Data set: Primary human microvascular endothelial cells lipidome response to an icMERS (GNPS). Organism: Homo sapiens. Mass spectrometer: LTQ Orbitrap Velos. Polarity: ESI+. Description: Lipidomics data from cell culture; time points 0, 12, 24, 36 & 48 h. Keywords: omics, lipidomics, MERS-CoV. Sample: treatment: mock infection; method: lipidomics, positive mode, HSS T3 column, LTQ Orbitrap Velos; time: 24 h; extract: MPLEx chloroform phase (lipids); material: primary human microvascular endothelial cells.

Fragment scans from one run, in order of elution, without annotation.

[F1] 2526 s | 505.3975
mass	151.1321	351.3345	447.4466	448.4189	449.2460	459.4548	469.4043	487.4235	488.4350	497.0333
Abund	5	5	6	10	49	7	10	100	10	5

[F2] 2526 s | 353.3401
mass	95.0851	97.0642	97.1007	107.0849	109.1008	111.0801	111.1165	121.1008	123.1166	125.0958	125.1315	127.1116	135.1166	137.1323	139.1117	149.1323	151.1476	153.1267	163.1476	165.1629	177.1632	191.1785	219.2094	261.2592	277.2864	285.2781	295.2981	317.3190	335.3297	336.3381
Abund	36	6	32	9	41	8	26	11	32	7	8	5	17	18	6	21	14	6	6	4	6	8	5	4	5	8	6	17	100	5

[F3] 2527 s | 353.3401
mass	95.0756	109.0922	111.0587	123.1439	137.0954	191.1056	199.1899	227.1762	255.2425	269.3191	283.2856	285.2815	295.3012	297.3077	303.3015	311.2897	317.3950	321.2303	335.2899	336.2855
Abund	5	5	8	5	4	5	4	4	5	4	7	37	9	7	11	9	31	18	100	16

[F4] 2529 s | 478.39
mass	433.2789	460.4112	461.3617
Abund	100	24	8

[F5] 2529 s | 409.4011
mass	95.0851	97.0647	97.1007	99.0798	107.0854	109.1009	111.0802	111.1164	113.0957	121.1008	123.1166	125.0956	125.1324	135.1165	137.1322	139.0757	139.1115	141.1270	149.1324	151.1478	153.1268	163.1483	165.1629	167.1042	177.1628	179.1790	191.1789	205.1949	207.2105	219.2106	237.2196	253.2506	267.2668	295.2993	367.2252	391.3934
Abund	65	7	54	19	19	84	9	53	8	26	100	11	22	26	51	7	11	8	22	41	8	21	26	8	13	7	8	9	7	17	11	9	11	9	10	25

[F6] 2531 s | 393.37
mass	95.0851	97.1008	109.1009	111.1166	113.0595	123.0802	123.1166	125.1323	137.0960	137.1323	141.0909	151.1480	155.1065	165.1271	165.1637	179.1431	179.1795	183.1378	189.1638	193.1581	193.1949	197.1535	207.1738	211.1689	221.1896	225.1850	239.2001	249.2211	263.2368	267.2314	291.2682	309.2799	357.3505	375.3616	376.2604	393.3707
Abund	15	15	26	15	14	4	25	6	5	28	7	14	13	7	12	6	8	29	4	4	5	6	8	5	6	6	5	6	5	5	4	4	6	24	5	100

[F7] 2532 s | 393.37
mass	109.1263	123.1055	137.1458	151.1239	165.1629	179.1587	183.1820	193.2259	221.1951	225.1678	239.1834	249.2901	253.2160	263.2916	267.2452	277.2676	281.2279	291.2994	295.3232	309.3797	323.2721	337.2045	347.3923	357.3669	375.3652	376.2802
Abund	9	8	5	6	8	5	5	5	5	5	7	9	6	5	10	4	10	6	8	12	6	10	8	13	100	26

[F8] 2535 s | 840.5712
mass	653.5450	654.6816	655.5992	656.2527	660.5644	804.6803	806.6912	822.6822
Abund	4	7	100	4	5	10	19	54

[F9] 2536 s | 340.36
mass	138.0761	228.2509	239.2967	267.2452	283.3336	284.3015	296.3546	298.3091	304.3347	322.3419
Abund	6	5	4	6	5	8	14	9	17	100

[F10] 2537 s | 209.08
mass	149.0149	167.0189	191.0945
Abund	82	50	100

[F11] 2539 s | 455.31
mass	109.0665	155.1976	175.0833	203.1890	216.0994	217.1418	231.1665	245.0866	287.1827	295.2351	301.3272	315.2209	325.1680	329.1978	343.2777	354.3706	357.1414	367.3006	381.0454	383.4629	385.4206	395.4191	399.1635	400.0516	412.8924	413.5024	419.4613	420.4002	423.4160	427.4150	436.5042	437.3793	438.3470	450.8331
Abund	5	5	6	5	8	27	6	27	6	8	5	19	8	14	5	4	4	10	5	5	19	9	58	12	5	44	8	4	5	6	32	100	47	4

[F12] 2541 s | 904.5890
mass	255.2522	262.0925	278.1941	305.3614	441.2828	492.7952	511.4536	522.8369	544.4445	565.2767	582.6636	620.3273	622.2965	640.5633	644.7877	645.6608	697.4384	714.4183	776.4374	787.2756	803.0410	814.0637	817.5758	818.5183	819.7712	828.8718	841.7080	845.7938	846.7098	847.7862	869.8772	874.1935	875.1874	878.5354	886.7639	887.7956
Abund	15	18	10	9	7	13	22	10	8	11	7	31	16	10	20	30	12	10	13	8	9	14	100	27	22	13	14	14	18	9	17	28	10	8	54	49

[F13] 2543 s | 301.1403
mass	98.0924	101.1214	111.0756	113.0516	119.0944	121.0484	135.1404	137.1006	149.0433	151.1967	161.1653	163.1635	169.1389	171.0745	175.1631	181.2276	187.1625	189.0936	191.2059	193.2305	203.1682	215.2643	217.0724	226.2656	227.2310	240.2409	243.2865	245.2183	247.2549	253.2812	255.0653	257.2849	259.0241	264.8371	283.2471	284.2698
Abund	4	13	9	12	10	5	15	11	13	7	6	16	18	19	16	10	8	8	15	7	28	7	14	6	21	75	10	28	6	4	13	8	21	11	100	29

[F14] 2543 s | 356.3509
mass	294.3151	296.3307	300.3257	308.3291	326.3410	338.3425	338.3745	339.3248	356.3533
Abund	1	1	2	1	18	3	3	3	100

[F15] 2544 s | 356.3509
mass	171.1804	226.2134	254.2969	282.3220	296.3607	300.3270	311.2748	326.3653	328.4057	338.3507	339.3578
Abund	5	5	4	5	5	22	12	96	5	100	88

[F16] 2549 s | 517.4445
mass	363.3144	405.3144	445.4576	502.4315
Abund	18	100	5	13

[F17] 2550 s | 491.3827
mass	123.0825	379.2427	417.4956	431.4031	433.4015	435.2941	445.3257	446.3277	455.5254	473.4438	474.4303
Abund	8	5	4	13	10	9	6	6	8	100	5

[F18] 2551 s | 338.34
mass	125.1499	142.0399	170.2087	240.2714	254.2911	282.3183	303.3439	320.3639	321.3632
Abund	4	5	4	13	11	15	53	13	100

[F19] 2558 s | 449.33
mass	99.0773	123.1167	137.1578	141.1057	142.1236	151.1702	165.0541	179.1634	193.1484	289.1448	290.1548	291.1656	307.1339	308.2082	309.2622	391.4733	393.3714	407.3502	413.4688	431.4028
Abund	9	16	5	16	13	8	6	4	5	7	9	15	11	29	32	14	5	4	14	100

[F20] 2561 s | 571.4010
mass	233.1262	245.2629	299.3503	309.2380	311.3203	312.2941	313.3312	337.2200	341.3887	371.4594	385.4360	440.5297	444.8981	457.3328	458.3928	459.3537	475.4708	482.6772	497.4897	507.5077	510.4690	511.5456	513.3482	514.2378	515.3145	524.5427	525.5622	527.4410	528.4559	529.3729	535.5812	536.5276	552.7302	553.5183	554.4363	563.1077
Abund	4	5	10	5	7	4	6	5	5	6	5	5	8	5	7	10	5	7	5	6	6	13	9	5	54	5	9	13	13	8	8	12	16	100	54	74

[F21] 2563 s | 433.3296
mass	85.0978	99.1053	127.0931	141.0937	148.9878	275.0798	289.1097	293.1100	307.1970	415.4202
Abund	39	18	58	74	45	100	93	32	27	13

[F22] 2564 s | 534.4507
mass	109.1011	123.0791	153.8235	231.9932	270.8109	284.8001	329.7955	340.8643
Abund	100	79	57	68	60	58	54	64

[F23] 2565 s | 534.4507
mass	266.2899	288.2339	403.9858	447.3629	473.8449	474.5413	476.5236	478.4135	479.4547	488.5805	489.4668	498.4859	499.4606	502.4592	504.5998	516.4340	517.3165
Abund	4	5	4	8	6	8	12	26	9	10	8	9	10	8	4	100	45

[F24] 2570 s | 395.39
mass	97.0840	109.0713	111.0661	123.0891	125.1173	137.1607	139.0689	149.1102	151.0715	153.1208	163.1462	177.1387	191.1638	193.1904	205.1376	233.1955	319.3089	337.3972	339.1069	359.3405	377.3255	378.3718
Abund	12	13	9	10	9	5	4	19	10	5	5	6	24	6	5	8	7	8	8	44	100	7

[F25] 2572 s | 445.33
mass	81.0854	85.0721	99.0707	132.0917	139.0707	141.0793	149.0400	165.0477	167.0630	189.0954	193.1834	207.2049	249.2697	287.0414	289.0419	305.1214	307.1559	314.3402	319.1954	333.2721	375.3616	389.2585	399.3191	427.3804	428.4001	429.1090
Abund	6	20	19	56	100	64	9	6	4	6	10	7	4	65	75	21	74	71	7	12	6	67	5	79	13	41

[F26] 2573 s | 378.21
mass	95.0851	97.1001	109.1010	123.1158	124.1205	125.0951	133.9853	134.1670	140.1098	294.3130	334.8797	350.3766
Abund	100	48	88	91	41	50	35	32	48	48	33	64

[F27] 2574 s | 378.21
mass	81.0064	97.1366	99.1075	109.1042	113.0887	115.0351	125.1224	127.1215	137.0836	139.1785	141.0824	149.1482	151.1450	156.1918	163.1521	174.1827	191.8277	204.9478	238.2454	254.1770	304.3708	305.1006	308.3704	320.3971	322.3773	333.3569	336.3635	343.1856	348.3946	350.4180	360.4192	361.2810	362.0460
Abund	6	23	30	14	14	10	9	5	17	7	8	5	8	5	7	5	11	5	8	6	6	7	5	28	6	10	14	16	11	6	100	25	6

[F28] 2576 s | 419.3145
mass	71.0964	85.1161	123.1481	127.1311	148.9584	151.1953	191.1702	233.0933	247.2144	261.1547	275.1280	289.2378	293.1653	307.2906	335.3816	363.1909	373.4289	401.3950	402.3474
Abund	4	15	8	47	54	7	5	5	4	21	100	17	20	6	5	16	4	66	7

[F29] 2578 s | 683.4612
mass	309.3756	314.3434	571.5403	625.5094	665.7255	666.4806
Abund	5	15	7	7	29	100

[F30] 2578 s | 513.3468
mass	401.2229	457.2853	513.3477
Abund	22	100	21

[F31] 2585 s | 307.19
mass	85.1157	109.0817	149.0022	166.9918	223.1763	250.9899	289.1989	290.0353
Abund	31	4	100	70	4	10	37	5

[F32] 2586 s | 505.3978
mass	209.2275	251.2545	377.4543	389.4241	445.4055	447.4077	449.2918	460.5544	487.4839	488.4373	497.0494
Abund	5	4	5	5	9	7	11	4	100	6	8

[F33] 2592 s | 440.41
mass	283.2992	300.2785	340.3468	341.3227	384.3445	422.4080	423.3844
Abund	14	20	100	5	11	7	16

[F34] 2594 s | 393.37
mass	95.0851	97.1007	109.1009	111.1165	113.0595	123.1166	125.1324	137.0959	137.1323	141.0908	151.1479	155.1066	165.1271	165.1636	179.1427	179.1792	183.1377	193.1584	193.1947	197.1538	207.1739	211.1691	221.1900	225.1848	235.2054	239.2003	249.2209	263.2369	267.2315	277.2516	291.2683	309.2783	357.3503	375.3613	376.2590	393.3715
Abund	29	23	46	26	15	48	9	9	55	15	27	13	16	24	13	20	53	10	9	13	17	8	12	14	8	9	12	10	12	8	10	10	15	52	8	100

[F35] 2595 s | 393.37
mass	109.0993	137.1041	151.1406	165.1425	179.1603	183.1539	193.1670	197.1441	207.1595	211.1481	221.1755	225.1787	235.1782	239.1964	249.2663	253.1899	263.2541	267.2522	281.2090	291.2431	295.2414	309.2634	323.2758	337.2889	347.3742	357.3720	375.3558	376.2916
Abund	6	6	6	7	6	7	5	5	7	4	5	8	4	11	10	10	6	12	12	6	12	16	10	8	8	13	100	14

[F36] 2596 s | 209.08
mass	139.1355	148.9964	163.1017	167.0079	190.0025	191.0596
Abund	6	91	4	40	5	100

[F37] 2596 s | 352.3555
mass	93.0693	95.0849	97.0642	97.1007	99.0801	100.0753	107.0849	109.1008	111.0799	111.1164	114.0905	121.1006	123.1163	125.0957	125.1318	135.1166	137.1322	139.1112	142.1223	149.1321	151.1476	158.8551	163.1476	177.1644	191.1783	219.2106	265.1380	317.3193	318.3230	335.3300	336.3321	352.3568
Abund	2	13	2	11	2	2	4	12	2	6	2	5	8	2	2	5	4	2	1	5	3	1	2	2	2	1	2	2	2	21	1	100

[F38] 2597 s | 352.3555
mass	135.1302	149.0933	163.0901	167.1924	179.0893	191.2276	193.2143	209.0727	283.3020	285.2844	295.1737	307.3448	317.2990	318.3114	335.3527	336.3593
Abund	4	7	5	4	4	6	4	4	5	26	7	6	38	10	100	30

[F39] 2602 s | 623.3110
mass	267.2796	321.9799	511.2956	567.3737	606.2272
Abund	13	9	11	100	29

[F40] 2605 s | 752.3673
mass	184.0455	318.9904	361.3035	364.3249	368.3537	387.3472	389.4652	390.3730	392.1677	497.4558	498.5475	501.4747	582.7403	611.6414	621.5490	630.2575	639.6669	643.8176	644.5297	681.6475	692.5676	693.5948	694.6241	707.6608	716.4992	717.7384	734.6276	735.7471
Abund	100	4	4	9	5	7	8	5	18	11	9	6	4	17	4	7	6	5	5	12	6	8	9	6	7	14	17	9
